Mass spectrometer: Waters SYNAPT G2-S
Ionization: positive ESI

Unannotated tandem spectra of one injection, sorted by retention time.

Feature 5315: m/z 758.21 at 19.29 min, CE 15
m/z: 758.20 504.10 503.10 429.08 416.03 415.03 357.06 356.07 355.06 343.01 342.01 341.01 326.96 282.05 282.04 281.05 266.99 222.08 221.08 207.03 147.06 73.05
Rel. Int.: 19.3 13.2 12.7 15.6 9.2 14.1 8.8 10.2 21.1 10.4 19.0 42.5 17.8 22.0 16.4 100.0 10.4 10.6 25.3 15.1 27.7 14.8

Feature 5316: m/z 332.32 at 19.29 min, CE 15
m/z: 332.32 261.05 242.27 241.27 240.26 220.01 219.01 218.10 167.94 138.95 91.05
Rel. Int.: 100.0 1.9 2.9 9.1 50.8 2.3 3.0 1.9 1.6 4.5 18.0

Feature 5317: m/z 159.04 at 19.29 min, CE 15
m/z: 131.01 123.03 77.20 68.06 61.07
Rel. Int.: 31.6 100.0 28.0 39.3 31.9

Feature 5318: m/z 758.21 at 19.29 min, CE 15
m/z: 758.20 504.10 503.10 503.09 431.08 429.08 416.03 415.03 355.06 343.01 342.01 341.01 327.96 326.96 283.04 282.05 281.04 266.99 222.08 221.08 207.03 147.06
Rel. Int.: 16.6 7.5 9.3 9.4 5.6 17.1 6.0 17.0 26.5 14.9 16.4 65.7 6.4 12.8 20.3 25.3 100.0 15.2 10.0 28.5 20.2 17.5

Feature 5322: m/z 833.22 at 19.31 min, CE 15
m/z: 833.23 581.49 539.42 526.49 416.03 400.98 357.06 356.06 356.06 355.06 342.01 341.01 326.96 282.05 281.05 268.00 266.99 233.01 221.08 207.03 147.06 62.46
Rel. Int.: 28.8 14.2 16.1 18.5 21.4 13.8 31.9 25.6 20.4 100.0 16.0 14.1 15.8 29.7 55.8 13.7 13.5 14.2 47.8 25.9 17.6 13.6

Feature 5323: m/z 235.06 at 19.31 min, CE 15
m/z: 235.06 230.99 220.93 216.85 209.01 200.34 182.02 181.91 163.16 131.17 128.95 125.97 125.07 122.71 111.09 108.17 102.18 98.47 90.12 87.57 62.59 50.50
Rel. Int.: 34.1 93.2 100.0 50.0 59.1 36.4 65.9 77.3 34.1 31.8 34.1 34.1 38.1 81.8 31.8 36.4 47.7 34.1 36.4 53.7 51.3 81.8

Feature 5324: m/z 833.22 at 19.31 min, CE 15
m/z: 833.23 833.22 478.98 416.03 415.03 400.98 357.05 356.06 355.06 341.01 326.96 283.04 282.05 281.05 268.99 266.99 266.99 221.08 221.08 207.03 147.06 73.05
Rel. Int.: 20.2 18.1 16.2 13.0 16.8 28.5 12.5 56.7 100.0 74.7 18.6 18.4 56.8 83.4 13.5 47.6 12.4 33.9 28.5 48.4 28.1 35.5

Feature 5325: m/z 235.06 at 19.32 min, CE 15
m/z: 215.40 212.09 140.05 138.95 136.97 51.96
Rel. Int.: 36.7 33.2 15.6 100.0 30.0 32.2

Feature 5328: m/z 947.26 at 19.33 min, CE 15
m/z: 947.28 864.89 849.78 820.57 732.54 718.32 607.54 581.53 553.81 490.79 447.90 425.94 425.79 414.98 371.71 293.11 234.72 167.21 151.74 143.12 102.24 54.08
Rel. Int.: 73.9 85.2 64.4 63.5 69.6 73.0 72.2 70.5 64.4 74.8 79.2 69.6 60.9 63.5 61.7 100.0 78.3 73.9 64.4 60.9 67.8 64.4

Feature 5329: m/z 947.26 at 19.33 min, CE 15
m/z: 898.37 850.78 834.82 806.71 801.45 768.36 760.81 688.47 604.14 570.69 568.96 533.45 507.58 482.05 422.74 353.59 328.68 315.95 251.03 230.11 159.05 62.48
Rel. Int.: 97.4 53.1 58.2 55.7 78.5 84.8 75.9 50.6 51.9 89.8 63.3 59.5 53.1 49.3 54.4 56.9 50.6 53.1 50.6 79.7 75.9 100.0

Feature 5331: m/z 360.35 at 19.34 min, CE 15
m/z: 360.35 348.86 320.85 311.81 308.86 291.89 269.30 268.29 217.66 190.28 166.22 151.29 122.30 110.53 107.23 96.89 79.32 78.86 77.16 77.06 65.43 59.69
Rel. Int.: 100.0 10.3 12.2 11.3 13.2 9.6 12.2 64.7 10.8 14.6 10.0 9.5 12.2 12.5 12.2 9.5 9.3 10.8 17.5 11.5 9.3 9.8

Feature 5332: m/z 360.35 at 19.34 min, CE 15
m/z: 360.35 357.14 345.87 341.00 326.97 323.86 318.15 294.70 293.76 279.13 272.12 270.30 269.30 268.44 268.29 221.10 212.50 209.04 193.83 179.05 146.42 91.05
Rel. Int.: 100.0 2.9 2.3 2.5 2.1 3.8 7.8 2.2 2.9 7.1 3.2 2.6 5.7 2.6 39.0 2.5 2.1 6.5 2.6 3.6 2.2 11.0

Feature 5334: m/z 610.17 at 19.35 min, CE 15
m/z: 610.17 566.95 532.29 497.76 435.46 401.97 400.97 357.06 356.06 355.06 326.96 282.05 281.04 267.99 266.99 222.08 221.09 221.08 207.03 147.06 100.56 73.05
Rel. Int.: 15.0 7.8 7.0 9.3 7.7 8.4 18.4 27.6 39.3 100.0 7.5 17.7 65.1 14.7 63.2 9.6 19.8 51.1 7.4 23.8 7.5 7.2

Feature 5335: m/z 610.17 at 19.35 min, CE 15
m/z: 593.46 402.97 401.98 400.98 371.09 359.05 357.06 356.07 355.06 326.96 285.00 283.05 282.05 281.04 268.99 267.99 266.99 250.96 221.08 207.29 207.03 147.06
Rel. Int.: 5.8 6.5 13.4 18.4 9.2 7.6 24.3 47.1 100.0 9.6 7.1 9.2 12.0 50.5 13.3 24.8 75.6 7.0 50.7 6.9 6.9 21.4

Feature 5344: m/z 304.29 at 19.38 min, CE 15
m/z: 304.29 234.12 222.31 213.82 213.23 212.23 209.52 181.50 169.64 168.48 129.06 119.79 112.19 110.86 91.13 91.05 86.40 85.16 73.45 65.22 57.21 55.95
Rel. Int.: 100.0 24.9 18.1 19.3 18.7 53.4 32.3 18.4 22.1 18.4 21.5 23.3 17.9 19.0 19.0 33.4 20.3 20.3 18.1 19.0 19.3 27.6

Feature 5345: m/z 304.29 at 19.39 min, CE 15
m/z: 304.29 299.85 295.78 290.04 283.15 275.17 253.12 237.93 223.94 213.23 212.23 212.23 212.22 138.95 127.08 117.11 111.02 94.29 91.16 91.05 89.35 78.56
Rel. Int.: 100.0 9.7 12.2 10.8 13.2 13.5 25.7 14.9 11.5 28.5 95.3 23.7 18.4 15.6 16.3 8.7 14.2 12.2 17.0 73.0 12.8 9.4

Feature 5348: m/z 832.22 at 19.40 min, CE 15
m/z: 832.22 722.93 429.08 415.03 400.98 357.06 356.06 355.07 355.06 341.01 283.04 282.05 281.04 267.00 266.99 222.08 221.08 219.52 207.03 147.06 75.86 50.63
Rel. Int.: 67.9 20.0 27.8 29.9 17.0 24.2 42.0 53.9 74.7 70.9 23.2 17.8 100.0 26.6 25.1 19.3 71.3 14.8 21.6 33.5 16.6 15.9

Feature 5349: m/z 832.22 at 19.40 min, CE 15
m/z: 832.22 720.64 689.15 453.02 431.08 415.03 357.06 356.07 355.06 341.01 326.96 295.09 283.04 282.05 281.04 266.99 266.99 222.09 222.08 221.08 207.03 147.06
Rel. Int.: 27.5 7.5 8.0 7.3 7.3 16.9 15.4 37.4 100.0 23.0 20.1 8.7 7.1 19.0 61.5 30.7 8.1 7.2 10.6 35.8 22.2 19.6

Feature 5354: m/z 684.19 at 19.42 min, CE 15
m/z: 684.20 684.18 431.08 430.08 429.08 400.98 356.06 355.06 343.01 342.01 341.01 324.98 281.04 266.99 254.68 222.08 221.08 221.07 207.03 147.06 99.63 66.44
Rel. Int.: 12.6 17.8 21.7 17.0 60.1 11.2 16.8 59.9 19.9 35.7 100.0 12.0 15.1 11.5 7.1 12.4 29.6 8.7 30.6 22.4 7.0 7.2

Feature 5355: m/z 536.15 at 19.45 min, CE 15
m/z: 536.15 417.02 415.02 398.99 341.01 327.96 326.96 299.06 283.04 282.05 282.04 281.04 265.01 250.96 248.98 239.07 225.06 223.06 221.08 190.99 147.06 73.05
Rel. Int.: 3.5 7.1 8.2 5.8 10.3 5.7 15.5 3.9 14.0 11.0 16.5 100.0 8.6 6.5 4.7 4.2 3.9 3.4 6.2 3.2 26.5 13.3

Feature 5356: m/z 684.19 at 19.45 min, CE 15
m/z: 684.20 684.19 431.08 430.08 429.08 400.98 357.06 355.06 343.01 342.01 342.00 341.01 324.98 281.05 266.99 225.04 222.08 221.08 208.03 207.03 207.03 73.05
Rel. Int.: 9.0 26.9 6.7 41.2 83.2 15.3 8.4 44.5 13.8 32.8 7.7 100.0 10.1 23.0 36.4 7.1 14.6 48.9 6.9 5.9 26.7 14.3

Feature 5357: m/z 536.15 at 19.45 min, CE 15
m/z: 504.09 416.03 415.03 406.76 374.36 342.01 326.96 326.96 284.51 283.04 282.05 282.04 281.65 281.04 269.97 267.00 265.02 231.66 225.04 207.03 147.06 133.01
Rel. Int.: 6.7 19.3 17.3 6.9 9.1 7.5 12.8 24.7 5.6 10.2 12.9 30.6 9.1 100.0 6.0 15.0 7.4 6.9 8.3 12.8 31.8 7.1

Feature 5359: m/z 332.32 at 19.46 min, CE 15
m/z: 332.32 332.23 319.49 300.31 261.06 241.27 241.27 240.26 228.40 226.68 219.01 209.91 176.96 143.04 138.95 133.25 116.11 104.03 92.06 91.05 88.98 50.01
Rel. Int.: 100.0 2.9 2.8 2.4 3.6 3.4 9.0 48.0 2.9 2.8 4.3 2.5 2.7 2.4 3.6 3.1 2.2 2.3 2.3 31.1 2.8 4.7

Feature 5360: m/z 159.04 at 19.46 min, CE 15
m/z: 159.05 134.23 132.80 132.73 127.08 124.17 119.93 112.02 108.06 83.75 82.87 73.19 73.18 58.79
Rel. Int.: 100.0 43.2 43.2 51.4 75.7 64.7 70.3 37.8 40.6 40.6 91.9 94.6 43.2 45.9

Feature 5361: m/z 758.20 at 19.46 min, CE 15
m/z: 758.20 503.10 430.09 430.08 429.08 416.03 415.03 356.07 355.06 343.01 342.01 342.01 341.01 326.96 283.04 282.05 281.04 222.08 221.08 207.03 149.06 147.06
Rel. Int.: 27.7 18.6 7.4 6.6 7.7 6.7 9.1 9.3 18.0 6.4 9.2 8.4 56.4 7.4 13.4 21.0 100.0 6.6 27.6 30.1 7.8 15.7

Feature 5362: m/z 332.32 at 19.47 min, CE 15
m/z: 332.32 262.05 261.05 241.27 241.27 240.26 190.98 164.97 162.98 156.96 138.95 138.95 119.08 92.06 91.05
Rel. Int.: 100.0 2.2 2.3 1.7 4.7 46.8 1.4 2.0 1.6 2.0 1.6 5.9 3.6 1.7 25.9

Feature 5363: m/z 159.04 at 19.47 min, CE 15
m/z: 159.05 143.07 135.39 109.69 75.22
Rel. Int.: 57.2 93.2 53.8 100.0 96.7

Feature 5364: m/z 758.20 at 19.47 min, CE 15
m/z: 758.21 758.20 505.10 504.10 503.10 429.08 415.03 356.06 355.06 343.01 342.01 341.01 326.96 283.04 282.05 281.05 281.04 225.04 221.08 207.03 147.06 73.05
Rel. Int.: 22.7 60.7 21.0 19.7 12.5 30.3 41.2 17.5 17.2 16.5 43.8 62.5 40.8 40.6 55.5 92.3 100.0 11.9 32.9 66.9 56.3 10.7

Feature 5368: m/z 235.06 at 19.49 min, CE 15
m/z: 211.74 187.42 166.62 149.18 146.90 143.28 133.65 128.13 125.47 113.39 104.62 97.84 95.15 95.01 89.95 85.97 84.50 70.32 69.88 67.15 66.88 58.31
Rel. Int.: 44.3 100.0 44.3 85.8 77.3 59.4 47.1 44.3 54.7 53.8 70.8 59.4 82.1 50.9 56.6 54.7 76.4 43.3 53.8 85.8 49.9 65.1

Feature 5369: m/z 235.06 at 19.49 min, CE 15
m/z: 147.33 126.64 121.43 115.97 89.64 65.47
Rel. Int.: 25.4 33.9 54.2 100.0 35.6 59.3
